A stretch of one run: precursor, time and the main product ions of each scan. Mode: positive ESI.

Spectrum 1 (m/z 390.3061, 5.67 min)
Major (>20%): 240.232 / 241.233 | Moderate (5-20%): 102.091 / 390.306 / 370.883 / 352.867 | Minor (<5%): 368.890 / 334.860 / 277.104 / 349.212 / 266.950 / 292.905

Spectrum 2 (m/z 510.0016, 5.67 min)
Major (>20%): 507.500 / 498.493 / 507.776 | Moderate (5-20%): 336.870 / 307.160 / 507.996 / 144.082 / 449.819 / 284.097 / 152.063 / 499.054 / 462.423 / 462.224 / 451.502

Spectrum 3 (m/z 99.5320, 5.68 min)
Major (>20%): 78.997 / 88.026

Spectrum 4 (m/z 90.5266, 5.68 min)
Major (>20%): 88.025 / 79.017 / 74.980 | Minor (<5%): 88.316

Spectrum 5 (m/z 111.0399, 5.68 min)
Major (>20%): 88.026 / 97.033 / 79.021 / 87.006 / 91.026 / 100.031

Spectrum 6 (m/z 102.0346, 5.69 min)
Major (>20%): 97.029 / 88.023 / 84.959 / 79.017 | Moderate (5-20%): 84.012

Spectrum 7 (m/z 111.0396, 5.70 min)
Major (>20%): 97.028 / 87.005 / 103.023 / 99.010 / 92.942

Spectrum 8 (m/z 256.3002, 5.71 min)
Major (>20%): 256.300 | Moderate (5-20%): 236.956 / 81.072 / 229.926 / 148.046 | Minor (<5%): 168.147 / 205.037 / 236.917 / 151.158 / 198.999 / 195.121 / 209.044 / 168.954 / 252.970

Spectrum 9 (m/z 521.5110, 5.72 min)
Major (>20%): 507.502 / 508.002 / 516.494 / 184.071 / 103.075 / 171.063 / 416.063 / 305.835 / 101.060 / 499.004 / 259.084 / 489.290 / 408.829 / 508.516

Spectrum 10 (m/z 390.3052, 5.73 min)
Major (>20%): 240.231 / 268.260 / 370.887 / 102.092 / 212.204 / 388.373 / 307.835 / 378.021 / 269.245 / 183.175 / 332.868 / 333.872 / 386.906 / 230.932

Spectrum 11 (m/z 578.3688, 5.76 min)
Major (>20%): 578.363 | Moderate (5-20%): 117.092 / 576.382 / 575.877 / 575.368 / 131.107 / 576.669 / 87.045 | Minor (<5%): 241.939 / 179.124 / 221.051 / 192.130 / 315.342 / 143.086

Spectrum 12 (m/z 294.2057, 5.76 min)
Major (>20%): 211.209 / 290.053 / 266.969 / 271.917 / 244.909 / 266.952 / 262.921 / 275.200 / 269.912 / 292.005

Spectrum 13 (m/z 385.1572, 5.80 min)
Major (>20%): 367.146 / 385.158 / 287.188 | Moderate (5-20%): 305.204 / 243.160 / 225.154 / 368.148 / 261.169 / 269.174 / 226.161 / 349.127 / 288.195 / 244.176 | Minor (<5%): 241.147

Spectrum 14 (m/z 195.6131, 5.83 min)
Major (>20%): 176.980 / 184.960 / 177.973 / 120.959 / 158.968 / 172.995 / 177.007 | Moderate (5-20%): 174.985

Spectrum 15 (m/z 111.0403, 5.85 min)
Major (>20%): 77.997 / 97.026 / 92.950 / 94.891 | Moderate (5-20%): 79.016

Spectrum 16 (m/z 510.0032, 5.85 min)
Major (>20%): 507.500 / 498.505 / 117.093 / 416.754 / 486.305 | Moderate (5-20%): 133.088 / 299.101 / 421.510 / 313.382 / 391.733 / 426.253 / 383.853 / 490.685 / 252.153

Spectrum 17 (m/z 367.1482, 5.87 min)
Major (>20%): 367.152 / 305.200 / 287.185 / 243.164 / 197.104 / 261.176 / 83.086 / 333.344 / 345.255 / 302.134 / 206.194 / 321.122 / 202.955 / 323.218

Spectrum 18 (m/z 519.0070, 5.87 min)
Major (>20%): 507.504 / 517.342 / 491.273 / 509.779 / 481.493 / 498.664 / 275.122 / 449.771 / 459.214 / 353.200 / 498.501 / 467.970 / 480.974 / 498.989

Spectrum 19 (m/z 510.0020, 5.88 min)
Major (>20%): 507.495 / 498.493 / 225.191 / 147.104 / 117.091 / 343.880 | Moderate (5-20%): 85.066 / 165.089 / 205.146 / 141.097 / 507.345 / 224.162 / 503.197 / 252.167

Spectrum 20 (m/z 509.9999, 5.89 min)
Major (>20%): 507.500 / 498.497 / 508.499 / 508.295 / 321.926 / 493.279 / 242.189 / 117.091 / 152.059 / 167.024 / 131.106 / 149.119 / 191.132 / 265.170

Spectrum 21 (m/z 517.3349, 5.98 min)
Major (>20%): 517.335 / 507.497 / 498.491 / 492.002 / 117.090 / 233.073 / 509.988 / 515.317 | Moderate (5-20%): 140.086 / 241.933 / 266.099 / 101.097 / 295.105 / 461.993

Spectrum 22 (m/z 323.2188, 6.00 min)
Major (>20%): 323.219 / 277.097 / 321.235 | Moderate (5-20%): 258.902 / 243.127 / 254.152 / 278.935 / 241.147 / 256.040 / 233.078 / 281.042 / 299.079 / 232.880 / 295.098

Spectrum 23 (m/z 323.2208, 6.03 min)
Major (>20%): 323.223 / 277.095 / 177.061 / 302.913 / 271.103 / 300.905 / 307.186 / 321.051 / 231.049 / 321.260 / 282.711 / 225.151 | Moderate (5-20%): 296.105 / 316.935

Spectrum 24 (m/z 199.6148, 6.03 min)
Major (>20%): 157.032 / 82.996 / 167.028 / 156.961 / 177.067 / 195.976

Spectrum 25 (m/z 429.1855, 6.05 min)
Major (>20%): 411.173 / 429.191 / 331.213 / 393.158 / 394.161 | Moderate (5-20%): 413.014 / 323.318 / 313.202 / 420.500 / 412.196 / 157.081 / 407.198 / 413.181 / 287.190

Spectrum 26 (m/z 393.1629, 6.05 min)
Major (>20%): 287.191 / 243.165 / 259.160 / 241.152 / 305.189 / 331.228 / 281.831 / 350.192 / 376.296 / 300.854 / 177.165 / 329.194 / 369.697 / 391.188

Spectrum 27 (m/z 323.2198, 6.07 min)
Major (>20%): 323.221 | Moderate (5-20%): 277.098 / 321.236 | Minor (<5%): 292.822 / 247.876 / 295.101 / 238.868 / 285.790 / 311.154 / 85.101 / 257.151 / 295.144 / 294.997 / 107.083

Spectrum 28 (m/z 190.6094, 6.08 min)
Major (>20%): 167.023 / 111.082 / 135.126 / 131.000 / 179.097 / 107.087 / 95.090 / 185.040 / 174.968 | Moderate (5-20%): 149.011 / 107.146 | Minor (<5%): 143.000

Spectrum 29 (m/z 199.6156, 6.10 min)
Major (>20%): 185.044 / 167.020 / 157.026 / 197.115 / 191.946 / 110.104 / 97.065 / 195.994

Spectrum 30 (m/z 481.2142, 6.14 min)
Major (>20%): 481.215 | Moderate (5-20%): 401.261 / 375.239 / 419.269 / 261.168 / 287.192 / 243.161 / 420.270 / 455.197 | Minor (<5%): 321.088 / 331.214 / 262.180 / 419.173 / 349.229

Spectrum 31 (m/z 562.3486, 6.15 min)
Major (>20%): 562.350 / 559.998 / 559.842 / 189.044 / 309.278 / 453.482 / 308.170 / 263.927 / 345.201 / 361.890 / 441.168 / 552.951 / 560.210 / 559.368

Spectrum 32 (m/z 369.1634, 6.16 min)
Major (>20%): 369.158 / 190.952 / 367.369 / 322.310 / 172.943 | Moderate (5-20%): 351.148 / 333.140 / 136.925 / 192.956 / 280.925 / 361.868 / 367.332 / 341.864 / 316.153

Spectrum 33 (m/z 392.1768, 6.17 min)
Major (>20%): 369.159 / 387.167 / 190.953 / 154.932 / 208.965 | Moderate (5-20%): 373.161 / 268.022 / 182.070 / 370.165 / 194.907 / 111.047 / 336.872 / 349.187 / 387.459

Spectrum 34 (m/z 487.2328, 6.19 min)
Major (>20%): 487.229 | Moderate (5-20%): 407.282 / 407.352 / 299.902 / 485.208 | Minor (<5%): 267.839 / 379.231 / 177.033 / 399.030 / 233.086 / 271.144 / 360.875 / 342.010 / 377.881

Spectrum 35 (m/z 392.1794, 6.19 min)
Major (>20%): 369.160 / 387.170 / 190.958 / 388.178 / 172.950 | Moderate (5-20%): 333.142 / 246.912 / 369.877 / 351.146 / 371.164 / 289.178 / 208.958 / 192.878 / 362.879

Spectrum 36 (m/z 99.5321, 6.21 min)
Major (>20%): 97.032 / 91.030 / 88.037 / 79.021 | Moderate (5-20%): 87.953 / 94.936

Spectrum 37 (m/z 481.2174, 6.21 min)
Major (>20%): 481.215 / 401.256 | Moderate (5-20%): 331.213 / 419.273 / 287.187 / 375.237 / 261.174 / 269.185 / 357.228 / 241.149 / 243.165 / 376.245 | Minor (<5%): 305.194 / 233.073

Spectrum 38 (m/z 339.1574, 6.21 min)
Major (>20%): 339.156 / 241.924 | Moderate (5-20%): 254.119 / 311.387 / 337.107 / 244.174 / 191.940 / 296.313 / 337.206 / 233.068 / 292.817 / 319.194 / 165.084 / 220.965

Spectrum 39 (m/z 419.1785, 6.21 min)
Major (>20%): 419.179 | Moderate (5-20%): 401.172 / 365.145 / 412.238 / 172.121 / 127.078 / 222.975 / 401.130 / 240.934 / 329.894 / 417.230 / 85.098 / 110.031 / 277.014

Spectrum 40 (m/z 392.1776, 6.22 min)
Major (>20%): 369.160 / 387.169 / 370.168 / 388.181 / 264.921 / 114.099 / 136.922 / 334.148 / 311.881 / 377.101 / 347.050 / 372.905 / 362.907 / 172.947

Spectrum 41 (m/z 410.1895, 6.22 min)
Major (>20%): 369.158 / 190.954 / 387.166 / 269.921 / 195.958 / 373.166 / 357.151 / 251.905 / 355.155 / 351.164 / 232.979 / 402.234 / 280.009 / 356.362

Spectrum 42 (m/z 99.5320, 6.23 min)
Major (>20%): 79.018 / 88.024 / 97.029 / 88.007 / 80.901

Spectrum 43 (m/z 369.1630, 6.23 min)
Major (>20%): 369.162 / 190.952 / 172.944 / 154.936 / 208.965 / 351.145 / 367.365 / 322.309 / 289.205 / 211.957 / 367.280 | Moderate (5-20%): 153.134 / 321.118 / 336.897

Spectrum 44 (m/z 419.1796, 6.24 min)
Major (>20%): 419.176 / 383.151 / 401.172 / 367.187 / 207.129 / 332.919 / 339.379 / 337.144 / 358.002 / 241.897 / 262.130 / 417.093 / 119.005 / 149.129

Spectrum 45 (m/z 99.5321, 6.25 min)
Major (>20%): 88.024 / 79.020 / 97.031 / 91.030 / 82.014

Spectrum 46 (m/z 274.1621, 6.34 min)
Major (>20%): 274.166 / 251.080 / 251.909 / 81.070 / 182.070 / 246.149 / 183.084 / 206.888 / 233.038 | Moderate (5-20%): 256.032 / 207.060 / 227.201 / 189.046 / 250.932

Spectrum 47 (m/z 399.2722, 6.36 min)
Major (>20%): 399.268 / 283.899 / 309.280 | Moderate (5-20%): 397.310 / 209.047 / 355.722 / 255.256 / 177.110 / 381.195 / 157.091 / 343.127 / 250.063 / 271.037 / 383.048

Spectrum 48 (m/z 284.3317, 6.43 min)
Major (>20%): 284.331 | Minor (<5%): 89.063 / 108.033 / 235.936 / 199.204 / 171.185 / 266.944 / 238.112 / 139.116 / 185.156 / 216.909 / 247.236 / 177.164 / 172.165

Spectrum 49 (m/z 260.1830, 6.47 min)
Major (>20%): 249.176 / 258.182 / 240.172 / 198.137 | Moderate (5-20%): 207.140 / 190.073 / 181.128 / 158.084 / 250.183 / 154.052 / 135.088 / 239.837 / 247.199 / 216.140

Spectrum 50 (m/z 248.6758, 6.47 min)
Major (>20%): 239.942 / 212.920 / 233.117 / 149.085 / 207.135 / 239.777 / 182.938 / 240.168 / 215.122 / 241.195 / 133.105 / 245.109 / 202.064 / 221.146

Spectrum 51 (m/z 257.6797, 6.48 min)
Major (>20%): 251.173 / 239.742 / 190.136 / 249.179 / 196.145 / 248.943 / 248.733 / 181.038 / 211.204 / 193.015 / 216.086 / 231.081 / 185.014 / 195.069

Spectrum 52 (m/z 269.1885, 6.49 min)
Major (>20%): 243.904 / 175.146 / 258.185 / 240.168 / 172.055 / 239.763 / 260.912 / 207.213 / 232.932 / 251.210 / 176.893 / 249.174 / 250.746 / 237.030

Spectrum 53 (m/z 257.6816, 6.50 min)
Major (>20%): 200.084 / 240.288 / 256.155 / 248.772 / 240.126 / 202.101 / 199.227

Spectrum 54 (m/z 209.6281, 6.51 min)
Major (>20%): 167.023 / 191.183 / 131.003 / 188.121 / 203.060 / 100.991 / 198.122 / 205.123 / 97.099 / 181.081 / 97.993 / 149.011 / 207.046 / 207.133

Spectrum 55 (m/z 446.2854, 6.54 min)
Major (>20%): 446.283 / 233.068 / 374.861 / 295.863 / 218.101 | Moderate (5-20%): 392.667 / 429.035 / 443.268 / 280.927 / 444.742 / 273.185 / 271.917 / 275.146 / 437.011

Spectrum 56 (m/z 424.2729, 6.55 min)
Major (>20%): 424.271 / 421.761 | Moderate (5-20%): 133.085 / 227.106 / 225.006 / 293.860 / 251.080 / 272.125 / 288.894 / 301.275 / 87.040 / 404.818 / 407.150 / 380.879

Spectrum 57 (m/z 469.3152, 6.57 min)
Major (>20%): 469.315 / 227.201 | Moderate (5-20%): 133.083 / 109.103 / 310.677 / 467.318 / 280.703 | Minor (<5%): 247.877 / 461.153 / 168.109 / 458.257 / 288.876 / 419.229 / 467.363

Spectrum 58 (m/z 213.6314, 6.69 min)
Major (>20%): 193.116 / 202.124 / 167.024 / 184.107 / 131.003 / 211.129 / 149.009 / 169.161 / 123.115 / 100.990 / 95.088 / 121.103 | Moderate (5-20%): 170.967 / 211.153

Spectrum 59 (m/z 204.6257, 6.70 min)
Major (>20%): 167.020 / 202.128 / 131.002 / 95.087 / 121.099 / 194.118 / 135.117 / 150.135 / 93.068 / 185.031 / 149.013 | Moderate (5-20%): 116.976 / 102.060 / 115.954

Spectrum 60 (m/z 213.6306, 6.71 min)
Major (>20%): 149.010 / 202.126 / 107.091 / 167.022 / 162.009 / 111.082 / 202.952 / 209.067 | Moderate (5-20%): 196.963 / 211.136 / 178.110 / 177.097 / 200.942 / 137.129

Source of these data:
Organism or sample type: Homo sapiens
Instrument: maXis
Material: facial skin swab
Clinical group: healthy
Extract: ethanol-water 1:1
Method: C18 reverse phase, ESI positive, maXis
Dataset: Shiseido skin samples
